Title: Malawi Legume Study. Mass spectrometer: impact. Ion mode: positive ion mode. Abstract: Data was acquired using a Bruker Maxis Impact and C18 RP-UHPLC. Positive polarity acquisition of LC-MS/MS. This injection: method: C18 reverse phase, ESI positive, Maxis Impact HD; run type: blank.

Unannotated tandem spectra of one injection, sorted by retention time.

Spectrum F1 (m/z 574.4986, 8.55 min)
strong (>30%): 186.125 574.496
medium (5-30%): 118.085 144.088 166.134 177.103 177.137 205.963 206.140 207.099 242.284 284.789 298.347 326.375 358.281 447.353 551.367 570.918 571.415 571.596 572.439 572.476

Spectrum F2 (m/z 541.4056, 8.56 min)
strong (>30%): 541.405
medium (5-30%): 81.031 175.134 186.124 204.162 215.147 244.164 265.272 273.191 283.223 291.223 336.950 369.231 372.970 400.255 409.785 429.298 445.281 470.949 538.592 539.285 539.365

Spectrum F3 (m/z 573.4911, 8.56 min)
strong (>30%): 573.495
medium (5-30%): 233.176 570.727 571.056
weak (<5%): 89.064 123.042 124.057 148.007 218.919 255.236 311.291 326.374 367.202 367.317 409.195 515.440 517.462 522.811 551.378 570.451 571.428 571.834

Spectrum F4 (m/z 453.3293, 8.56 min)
strong (>30%): 187.036 453.333
medium (5-30%): 80.952 118.971 129.053 149.010 173.011 188.038 205.049 251.156 253.247 254.044 294.960 298.119 382.800 386.987 435.375
weak (<5%): 135.038 175.019 184.892 225.014 229.107

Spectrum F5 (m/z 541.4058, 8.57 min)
strong (>30%): 541.407
medium (5-30%): 81.034 87.049 101.061 117.092 137.092 145.892 157.105 175.134 186.123 200.951 233.175 264.188 273.202 281.300 292.217 307.384 475.050 499.392 505.334 523.429 539.387

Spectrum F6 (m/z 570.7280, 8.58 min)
strong (>30%): 109.104 117.090 118.093 175.135 197.166 215.150 261.108 282.279 291.207 311.199 317.167 322.969 403.367 486.427 550.481 556.256 558.302 565.500 567.401 567.610 568.305 568.624

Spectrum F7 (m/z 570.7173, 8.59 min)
strong (>30%): 570.725
medium (5-30%): 81.033 117.092 151.148 151.995 157.050 187.026 256.036 267.179 311.296 359.142 370.817 422.948 423.744 431.028 441.280 513.159 522.386 525.784 551.247 567.616 568.779

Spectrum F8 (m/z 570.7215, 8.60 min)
strong (>30%): 570.718
medium (5-30%): 81.032 567.632
weak (<5%): 101.075 117.089 139.074 157.096 197.114 233.174 308.302 437.213 443.304 508.813 527.193 551.364 551.502 568.756

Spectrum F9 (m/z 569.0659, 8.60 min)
strong (>30%): 80.946 81.029 83.087 89.060 117.093 175.130 186.120 244.165 266.007 286.846 291.219 377.954 389.259 411.214 459.011 565.653 566.620 566.669 567.350 567.412

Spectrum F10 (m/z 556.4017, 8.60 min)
strong (>30%): 552.640 553.640
medium (5-30%): 117.092 126.065 175.135 186.120 215.151 233.175 280.265 282.272 291.216 298.267 300.357 301.366 535.520 553.347 553.483 553.521 553.582 554.380 554.529 554.648

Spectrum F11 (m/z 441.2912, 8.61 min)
strong (>30%): 441.297
medium (5-30%): 127.105 162.908 179.064 187.099 206.892 218.058 220.129 233.196 237.076 249.121 299.143 346.122
weak (<5%): 121.100 195.065 293.143 315.161 325.164 422.339 423.395 438.483 438.785

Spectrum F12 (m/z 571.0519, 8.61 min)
strong (>30%): 571.055
medium (5-30%): 117.090 186.125 273.185 569.462
weak (<5%): 81.032 99.081 171.010 175.131 184.889 206.075 233.175 244.166 300.285 371.239 425.300 467.315 503.318 528.488 545.366 552.527 563.382

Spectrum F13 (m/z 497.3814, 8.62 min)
strong (>30%): 497.382
medium (5-30%): 153.004 385.126 494.559 495.400 495.573
weak (<5%): 82.947 119.087 121.009 156.999 171.018 187.043 190.906 226.175 226.949 246.142 255.924 258.281 326.885 328.791 453.333 495.335

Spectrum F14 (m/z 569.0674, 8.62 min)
strong (>30%): 81.032 115.086 117.094 175.132 186.118 215.144 226.214 233.180 247.828 282.280 305.873 342.216 565.649 566.406 566.598 566.647 567.431

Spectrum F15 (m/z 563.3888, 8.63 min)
strong (>30%): 117.091 175.133 215.145 233.172 244.164 273.186 563.382
medium (5-30%): 81.033 99.081 115.074 186.116 253.177 282.280 302.190 302.704 322.196 560.315 560.375 560.522 560.968 561.334 561.444

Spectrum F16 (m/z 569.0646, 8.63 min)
strong (>30%): 81.031 117.090 135.100 175.131 186.124 215.146 233.179 244.150 273.194 273.694 282.279 302.217 310.307 331.225 362.924 372.246 389.255 445.280 565.565 566.619

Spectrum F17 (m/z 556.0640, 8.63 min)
strong (>30%): 552.635 553.636
medium (5-30%): 117.091 175.130 186.121 299.350 300.355 554.346 554.375
weak (<5%): 81.031 161.945 169.087 204.150 206.145 233.180 244.165 298.353 301.358 447.312 551.599 552.768 552.804

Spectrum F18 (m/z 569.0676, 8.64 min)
strong (>30%): 81.032 117.090 175.134 186.124 215.148 233.175 244.164 267.176 273.188 567.437
medium (5-30%): 157.102 247.833 248.168 291.217 305.879 313.204 371.249 429.287 545.369 565.641 566.628 567.466

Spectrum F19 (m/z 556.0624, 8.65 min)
strong (>30%): 552.635 553.640
medium (5-30%): 117.093 175.133 186.122 215.142 233.169 300.355 552.553
weak (<5%): 81.032 101.094 115.076 146.112 157.110 234.175 297.335 298.337 299.343 309.237 441.292 553.521 554.376

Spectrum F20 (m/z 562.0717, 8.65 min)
strong (>30%): 81.032 117.092 175.136 186.122 215.143 233.172 273.188 282.282 559.372 559.521 560.425 560.517
medium (5-30%): 121.104 226.955 229.161 244.165 257.130 291.217 331.229 389.244 487.329 554.375

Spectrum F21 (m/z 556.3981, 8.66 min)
strong (>30%): 117.090 175.133 186.125 215.144 233.172 553.639
medium (5-30%): 81.032 101.097 115.079 118.094 146.111 157.104 173.119 176.789 195.153 244.165 291.208 535.532 552.632 554.371 554.644 554.873

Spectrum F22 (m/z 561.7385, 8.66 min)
strong (>30%): 117.091 175.134 186.125 215.149 244.168 273.184 559.510
medium (5-30%): 81.033 115.076 135.099 176.136 187.135 233.178 247.828 302.710 309.332 313.195 380.247 429.281 467.310 516.856 559.404

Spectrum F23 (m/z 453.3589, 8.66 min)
strong (>30%): 187.038
medium (5-30%): 80.947 95.087 121.109 161.128 184.883 213.142 242.261 252.878 265.110 286.813 317.095 319.894 325.839 360.233 371.158 384.272 436.377 451.043 451.196 451.234 451.290

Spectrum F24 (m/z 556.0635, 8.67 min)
strong (>30%): 117.092 552.634 553.636
medium (5-30%): 81.031 146.111 175.132 186.123 215.147 233.173 244.164 280.266 291.219 554.371
weak (<5%): 99.081 115.079 118.092 157.103 204.152 299.350 300.352 551.635 553.522

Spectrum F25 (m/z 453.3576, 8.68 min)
strong (>30%): 187.035 453.352
medium (5-30%): 79.056 90.978 131.085 158.966 177.044 256.960 273.098 303.816 304.822 315.160 349.799 411.285 434.294 435.372 436.411 451.214 451.360
weak (<5%): 80.948 269.017 384.108

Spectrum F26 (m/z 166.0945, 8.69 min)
strong (>30%): 124.087 166.098
medium (5-30%): 97.039 125.078 148.086
weak (<5%): 83.063 84.043 121.090 126.121

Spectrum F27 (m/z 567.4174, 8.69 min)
strong (>30%): 81.031 117.092 157.100 175.135 186.128 215.147 233.175 244.167 247.827 302.208 371.238 564.374 564.643
medium (5-30%): 273.195 331.231 389.258 554.371 565.473 565.559

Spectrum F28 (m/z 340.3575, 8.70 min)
strong (>30%): 340.362
medium (5-30%): 80.948 88.079 95.040 95.090 99.024 99.117 114.090 121.101 133.978 135.047 149.070 218.140 264.154 270.269 282.273 295.019 297.296 299.158 338.104 338.297 338.339

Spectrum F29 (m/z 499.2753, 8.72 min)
strong (>30%): 499.273
medium (5-30%): 117.089 145.093 155.022 171.015 184.889 188.106 226.950 475.351 475.402 476.403 496.568 496.821 497.289 497.379
weak (<5%): 137.010 138.011 156.993 171.980 172.012 439.833 496.325

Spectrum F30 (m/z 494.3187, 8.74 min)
strong (>30%): 90.970 99.044 105.043 184.889 253.047 309.096 310.106 365.174 366.170 421.223 429.410 452.334 453.329 453.361 456.293 463.296 471.428 476.398 477.292 478.306 491.334
medium (5-30%): 455.267
